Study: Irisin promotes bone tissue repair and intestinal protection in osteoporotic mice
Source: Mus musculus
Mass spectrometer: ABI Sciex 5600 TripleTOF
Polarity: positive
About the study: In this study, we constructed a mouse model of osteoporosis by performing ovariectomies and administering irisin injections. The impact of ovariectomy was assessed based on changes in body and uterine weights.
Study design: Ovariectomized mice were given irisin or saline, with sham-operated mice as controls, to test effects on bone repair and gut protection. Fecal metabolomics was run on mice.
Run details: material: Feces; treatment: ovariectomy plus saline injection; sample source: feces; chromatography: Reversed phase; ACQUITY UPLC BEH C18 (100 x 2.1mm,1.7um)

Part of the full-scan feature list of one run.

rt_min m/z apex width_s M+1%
1.30 221.0926 5.7e6 5 -
1.30 158.0815 5.0e6 7 -
1.30 267.1345 4.2e6 7 -
1.30 266.1869 3.4e6 9 -
1.30 182.0302 2.9e6 9 -
1.30 346.0918 2.2e6 6 -
1.30 286.1517 1.5e6 9 -
1.30 198.0077 1.1e6 10 -
1.30 232.1296 1.0e6 13 -
1.30 112.0322 1.0e6 7 -
1.30 187.0091 9.6e5 7 -
1.32 115.1121 3.9e6 54 -
1.32 314.1241 2.2e6 11 -
1.32 497.1987 1.7e6 7 -
1.32 233.1088 1.7e6 10 -
1.32 260.1974 1.4e6 12 -
1.32 420.2099 1.0e6 4 -
1.33 202.1442 3.2e6 7 -
1.33 230.1029 2.3e6 21 -
1.33 206.1391 1.7e6 8 -
1.34 144.0657 8.7e6 14 8
1.34 258.1243 1.3e6 5 -
1.34 231.0804 1.2e6 11 -
1.34 170.0927 1.1e6 7 -
1.35 132.0968 5.5e6 5 -
1.35 198.1604 5.5e6 7 12
1.35 178.0900 4.6e6 7 -
1.35 79.0549 4.0e6 50 -
1.35 175.1081 3.4e6 8 -
1.35 132.0956 2.3e6 9 -
1.35 213.9801 2.1e6 9 -
1.35 206.0851 1.6e6 7 -
1.35 113.0601 1.4e6 44 -
1.35 132.1099 1.4e6 14 -
1.35 120.0210 1.4e6 6 -
1.35 97.1017 1.1e6 46 -
1.35 289.0412 1.0e6 4 -
1.36 259.1295 8.9e6 8 10
1.36 101.0238 8.8e6 8 -
1.36 294.1191 3.0e6 7 -
1.36 259.0305 1.5e6 7 -
1.36 256.0852 1.4e6 6 -
1.36 275.0081 1.1e6 5 -
1.36 87.0941 1.1e6 11 -
1.36 133.5967 1.1e6 11 -
1.36 299.0623 9.8e5 30 -
1.36 138.0913 9.3e5 5 -
1.37 129.0662 4.8e6 8 -
1.37 276.1084 3.6e6 9 -
1.37 117.0549 3.6e6 11 -
1.37 147.0766 3.6e6 8 -
1.37 132.1063 3.4e6 6 -
1.37 270.0647 2.9e6 7 -
1.37 198.1129 1.6e6 7 -
1.37 212.0414 1.4e6 5 -
1.37 297.0831 1.1e6 31 -
1.37 271.2638 1.0e6 29 -
1.38 121.0651 8.0e6 53 12
1.38 139.0993 4.4e6 7 -
1.38 409.1825 9.9e5 13 -
1.39 196.0972 8.4e6 7 11
1.39 156.1386 3.4e6 5 -
1.39 143.0341 2.4e6 44 -
1.39 81.0341 2.2e6 7 -
1.39 234.1342 1.6e6 17 -
1.39 264.1017 1.3e6 7 -
1.39 269.0886 1.1e6 5 -
1.39 224.1762 1.0e6 5 -
1.39 315.1667 1.0e6 9 -
1.39 272.1609 9.3e5 12 -
1.39 339.1669 8.8e5 9 -
1.40 240.1347 8.6e6 7 12
1.40 261.1452 5.7e6 14 12
1.40 253.1070 5.0e6 5 -
1.40 200.0378 3.7e6 5 -
1.40 113.0713 2.3e6 9 -
1.40 227.0666 2.2e6 7 -
1.40 250.0940 1.5e6 5 -
1.40 395.2034 1.3e6 11 -
1.40 169.0498 1.0e6 11 -
1.40 83.0862 9.1e5 55 -
1.40 305.1712 8.8e5 14 -
1.42 232.0456 9.5e5 9 -
1.43 198.0877 1.7e6 9 -
1.43 210.0764 1.5e6 7 -
1.44 314.2079 4.1e6 7 -
1.44 217.1550 3.9e6 10 -
1.44 133.0995 2.8e6 12 -
1.44 237.1351 2.4e6 7 -
1.44 254.1616 2.2e6 6 -
1.44 156.1133 2.1e6 6 -
1.44 291.1919 2.1e6 11 -
1.44 321.0664 1.3e6 12 -
1.44 277.1402 1.1e6 9 -
1.44 208.1009 1.1e6 5 -
1.44 195.0768 9.6e5 9 -
1.44 355.0707 9.4e5 44 -
1.44 294.1703 8.9e5 9 -
1.45 151.0868 5.5e6 6 -
1.45 279.1598 2.8e6 38 30
1.45 212.1034 2.4e6 13 -
1.45 205.1955 1.7e6 65 -
1.45 103.0394 1.5e6 19 -
1.45 375.2135 9.0e5 5 -
1.46 198.1240 1.7e6 7 -
1.46 270.1344 1.6e6 9 -
1.46 314.1715 1.5e6 21 -
1.46 312.1561 1.4e6 9 -
1.46 259.0754 1.3e6 15 -
1.46 288.1923 1.2e6 7 -
1.46 255.1708 1.1e6 7 -
1.46 238.1078 1.1e6 8 -
1.46 302.2079 9.4e5 5 -
1.47 190.1441 5.6e6 7 -
1.47 234.0977 4.4e6 9 -
1.47 332.1821 3.6e6 11 -
1.47 456.2085 3.6e6 14 20
1.47 270.1454 2.7e6 20 -
1.47 89.0603 2.2e6 52 -
1.47 281.6353 1.9e6 22 -
1.47 230.1392 1.6e6 19 -
1.47 445.1208 1.3e6 36 -
1.47 258.1340 1.3e6 16 -
1.47 151.0615 1.3e6 6 -
1.47 157.0610 1.2e6 9 -
1.47 235.1245 1.0e6 7 -
1.47 157.0975 1.0e6 11 -
1.47 317.1714 9.9e5 15 -
1.47 457.2745 9.4e5 10 -
1.47 210.1128 8.8e5 8 -
1.47 234.0883 8.7e5 7 -
1.48 132.1075 4.7e6 5 -
1.48 267.0981 1.1e6 7 -
1.48 217.0712 9.2e5 5 -
1.48 88.0398 9.1e5 30 -
1.49 147.6125 9.0e6 5 -
1.49 160.0971 2.6e6 7 -
1.49 148.1142 1.5e6 5 -
1.49 134.0450 1.4e6 11 -
1.50 456.2710 3.7e6 9 -
1.50 237.0874 2.3e6 13 -
1.50 173.0812 1.9e6 7 -
1.50 129.1390 1.2e6 5 -
1.52 159.1494 3.9e6 7 -
1.52 174.0552 1.1e6 6 -
1.53 244.2025 5.4e6 7 13
1.53 135.0919 3.1e6 8 -
1.53 228.1712 1.6e6 7 -
1.53 159.1131 1.3e6 10 -
1.53 208.1084 1.2e6 7 -
1.53 176.1284 9.8e5 8 -
1.53 624.2985 9.6e5 5 -
1.54 141.9588 4.5e6 32 -
1.54 160.1083 4.0e6 5 -
1.54 257.1138 3.2e6 13 -
1.54 187.1556 2.6e6 5 -
1.54 703.7710 2.4e6 5 81
1.54 277.0935 2.1e6 8 -
1.54 153.0543 2.0e6 7 -
1.55 284.1724 2.5e6 9 -
1.55 784.7982 1.8e6 6 66
1.55 258.1241 1.1e6 4 -
1.55 203.1799 1.0e6 41 -
1.55 292.1035 9.4e5 10 -
1.55 94.0657 9.2e5 13 -
1.57 138.0431 1.8e6 6 -
1.58 182.9856 2.6e6 27 -
1.58 253.0933 2.3e6 7 -
1.58 505.1796 1.3e6 5 -
1.58 84.9604 9.2e5 20 -
1.59 494.2110 5.6e6 5 22
1.59 189.1238 4.4e6 9 -
1.59 221.0925 2.8e6 7 -
1.59 159.0767 2.5e6 11 -
1.59 410.1678 1.8e6 8 -
1.59 139.1231 1.7e6 10 -
1.59 216.0872 1.7e6 29 -
1.59 166.0503 1.6e6 11 -
1.59 423.1986 1.6e6 12 -
1.59 284.1975 1.6e6 4 -
1.59 203.0554 1.5e6 9 -
1.59 410.2030 1.5e6 9 -
1.59 426.2605 1.2e6 7 -
1.59 203.0818 1.1e6 7 -
1.59 246.2069 9.9e5 5 -
1.59 203.1030 8.7e5 12 -
1.61 155.0817 3.7e6 8 -
1.61 204.6287 2.5e6 7 -
1.61 126.0222 2.1e6 9 -
1.61 153.1276 1.7e6 102 -
1.61 145.0354 1.6e6 66 -
1.61 154.0612 9.9e5 8 -
1.62 196.0643 2.0e6 7 -
1.63 253.0826 7.0e6 7 12
1.63 100.0843 6.4e6 63 -
1.63 222.0802 2.5e6 6 -
1.63 426.1981 1.3e6 14 -
1.63 280.1048 1.3e6 8 -
1.64 113.9641 5.7e6 34 -
1.64 310.1502 2.5e6 5 -
1.64 182.1293 2.3e6 5 -
1.64 158.9616 1.7e6 19 -
1.64 415.1833 1.4e6 8 -
1.64 266.1254 1.2e6 5 -
1.64 193.1341 9.2e5 7 -
1.65 154.0865 2.3e6 6 -
1.65 254.1617 2.0e6 5 -
1.65 181.0976 1.5e6 14 -
1.65 337.1514 1.5e6 8 -
1.65 345.2031 1.1e6 10 -
1.65 169.0611 1.0e6 17 -
1.65 296.1168 9.6e5 13 -
1.65 282.1456 8.9e5 31 -
1.66 218.1393 4.0e6 13 13
1.66 150.0554 3.5e6 5 -
1.66 217.1917 3.1e6 6 -
1.67 187.0606 1.1e6 10 -
1.69 154.1047 2.5e6 4 -
1.69 273.1452 2.0e6 18 -
1.69 142.1229 1.8e6 13 -
1.69 309.1453 1.8e6 17 -
1.69 224.1286 1.8e6 25 -
1.69 236.0594 1.7e6 6 -
1.69 311.1723 1.6e6 6 -
1.69 313.1767 1.3e6 14 -
1.70 275.1247 5.9e6 5 12
1.70 259.2024 3.3e6 6 -
1.70 213.0876 2.5e6 10 -
1.70 183.1133 2.0e6 9 -
1.70 340.1618 1.2e6 8 -
1.70 259.1773 1.1e6 6 -
1.70 183.0518 1.0e6 5 -
1.70 298.1771 9.4e5 20 -
1.70 105.0551 9.0e5 6 -
1.71 224.0786 2.8e6 5 -
1.71 233.1140 1.7e6 7 -
1.72 149.1077 5.1e6 7 -
1.72 154.0502 5.1e6 8 -
1.72 240.1238 3.0e6 7 -
1.72 285.1567 3.0e6 6 -
1.72 194.1180 2.8e6 22 -
1.72 396.1876 2.1e6 16 -
1.72 351.1770 2.0e6 8 -
1.72 270.2184 1.9e6 6 -
1.72 216.0332 1.8e6 6 -
1.72 264.1353 1.6e6 4 -
1.72 177.1028 1.5e6 6 -
1.72 150.0917 1.4e6 6 -
1.72 251.1510 1.3e6 6 -
1.72 301.2606 9.7e5 3 -
1.72 194.1043 9.6e5 3 -
1.72 365.1929 9.4e5 29 -
1.73 174.1494 5.1e6 7 -
1.73 280.2029 4.9e6 5 -
1.73 160.0761 4.7e6 6 -
1.73 315.1926 2.4e6 7 -
1.73 239.1034 1.7e6 10 -
1.73 164.0936 1.5e6 4 -
1.73 297.1568 1.4e6 6 -
1.73 271.1296 1.3e6 33 -
1.73 196.1450 1.2e6 6 -
1.73 399.1885 1.1e6 6 -
1.73 216.1349 9.8e5 10 -
1.73 342.1669 9.6e5 20 -
1.73 256.1667 9.5e5 6 -
1.73 218.1030 8.9e5 14 -
1.73 262.1656 8.9e5 17 -
1.74 156.1078 3.1e6 9 -
1.75 172.0609 4.2e6 10 -
1.75 253.1191 2.6e6 7 -
1.75 266.1507 2.5e6 7 -
1.75 367.7014 1.6e6 4 -
1.75 662.7447 1.5e6 4 48
1.75 299.6430 1.3e6 4 -
1.75 314.1830 1.3e6 7 -
1.75 361.1614 1.0e6 17 -
1.75 131.0707 8.9e5 12 -
1.77 182.0930 9.0e6 5 8
1.77 324.2292 5.8e6 7 -
1.77 162.6181 5.7e6 4 15
1.77 204.0873 5.1e6 10 -
1.77 137.0599 3.1e6 8 -
1.77 234.6396 2.8e6 10 -
1.77 283.0880 2.2e6 3 -
1.77 211.6367 2.1e6 5 -
1.77 266.1872 1.5e6 5 -
1.77 348.1315 1.3e6 5 -
1.77 355.1983 1.2e6 12 -
1.77 347.1699 1.1e6 4 -
1.77 256.1187 1.1e6 16 -
1.77 202.1442 8.8e5 28 -
1.78 226.1192 2.4e6 14 -
1.78 210.0767 2.1e6 7 -
1.78 238.0944 1.8e6 5 -
1.78 283.1297 1.4e6 38 -
1.78 366.2400 9.5e5 5 -
1.78 301.1403 9.1e5 25 -
1.78 511.2160 8.7e5 4 -
1.79 214.1192 6.5e6 5 10
1.79 256.1776 3.6e6 5 -
1.79 198.1242 1.5e6 5 -
1.80 217.1554 6.3e6 7 13
1.80 269.1140 2.0e6 7 -
1.80 299.1246 9.7e5 21 -
1.80 255.1710 9.3e5 18 -
1.81 328.1877 8.2e6 6 14
1.81 407.2035 5.2e6 8 22
1.81 254.1394 3.8e6 6 -
1.81 231.1709 2.5e6 7 -
1.81 282.1205 1.8e6 5 -
1.81 166.0728 1.4e6 5 -
1.81 426.2243 1.1e6 5 -
1.81 325.2327 1.1e6 5 -
1.81 284.1977 1.0e6 5 -
1.81 183.6235 9.7e5 5 -
1.81 329.1828 9.2e5 25 -
1.81 194.0817 9.1e5 9 -
1.82 151.1233 2.4e6 7 -
1.82 165.1026 2.0e6 7 -
1.82 263.0970 1.9e6 5 -
1.82 127.5971 1.1e6 5 -
1.83 247.1296 4.5e6 7 11
1.83 212.0924 2.0e6 19 -
1.83 300.1925 1.8e6 6 -
1.83 425.2401 1.3e6 5 -
1.83 209.9853 9.9e5 5 -
1.84 128.0709 7.9e6 7 -
1.84 210.1130 4.0e6 7 -
1.84 377.1929 3.7e6 9 -
1.84 310.1769 3.5e6 16 -
1.84 206.1292 2.7e6 5 -
1.84 167.0567 2.0e6 5 -
1.84 379.2086 1.9e6 7 -
1.84 173.1652 1.8e6 5 -
1.84 257.0962 1.8e6 5 -
1.84 228.1349 1.7e6 15 -
1.84 232.0580 1.6e6 4 -
1.84 173.1288 1.6e6 7 -
1.84 238.1556 1.4e6 7 -
1.84 162.1128 1.4e6 5 -
1.84 178.0726 1.1e6 3 -
1.84 288.1925 9.8e5 18 -
1.84 340.1512 9.2e5 10 -
1.84 327.1560 9.1e5 32 -
1.86 231.1458 8.7e6 5 8
1.86 199.1081 6.3e6 5 -
1.86 266.1256 6.2e6 4 -
1.86 211.1083 3.4e6 14 -
1.86 243.0982 2.9e6 5 -
1.86 215.0490 2.0e6 14 -
1.86 146.0814 1.9e6 21 -
1.86 172.0972 1.7e6 14 -
1.86 366.1778 1.3e6 6 -
1.86 316.1876 1.2e6 8 -
1.86 270.1341 1.1e6 7 -
1.86 255.6379 1.0e6 4 -
1.86 170.1292 1.0e6 6 -
1.86 279.1005 1.0e6 9 -
1.86 337.1406 9.6e5 11 -
1.86 150.0777 9.5e5 3 -
1.86 254.0779 8.9e5 5 -
1.87 99.0446 6.0e6 12 -
1.87 243.1346 4.5e6 12 13
1.87 117.0550 2.8e6 6 -
1.87 81.0342 2.0e6 7 -
1.87 303.1669 1.0e6 7 -
1.87 308.1613 9.5e5 8 -
1.87 211.0607 9.3e5 7 -
1.87 315.1559 9.0e5 40 -
1.87 308.1716 9.0e5 18 -
1.88 272.1611 3.2e6 7 -
1.88 206.0452 3.1e6 7 -
1.88 209.1290 3.1e6 9 -
1.88 139.0755 2.4e6 6 -
1.88 285.1452 2.3e6 10 -
1.88 265.1592 1.5e6 4 -
1.88 229.0713 1.3e6 34 -
1.88 349.1515 1.3e6 5 -
1.88 490.1929 1.1e6 5 -
1.88 246.0379 1.1e6 6 -
1.88 286.1293 1.0e6 13 -
1.88 242.1506 1.0e6 16 -
1.88 245.1865 9.6e5 5 -
1.88 356.1824 8.9e5 18 -
1.88 159.1131 8.9e5 9 -
1.89 412.2087 4.2e6 5 -
1.89 276.1085 2.3e6 7 -
1.89 255.1460 1.9e6 11 -
1.89 113.0238 1.8e6 13 -
1.89 257.1503 1.7e6 10 -
1.89 324.1926 1.5e6 17 -
1.89 225.1602 1.4e6 12 -
1.89 251.1396 1.4e6 23 -
1.89 275.1972 1.4e6 5 -
1.89 290.1606 1.4e6 6 -
1.89 188.1158 1.3e6 7 -
1.89 238.1443 1.1e6 6 -
1.89 296.6455 1.1e6 4 -
1.89 341.1464 9.9e5 6 -
1.89 148.1123 9.4e5 12 -
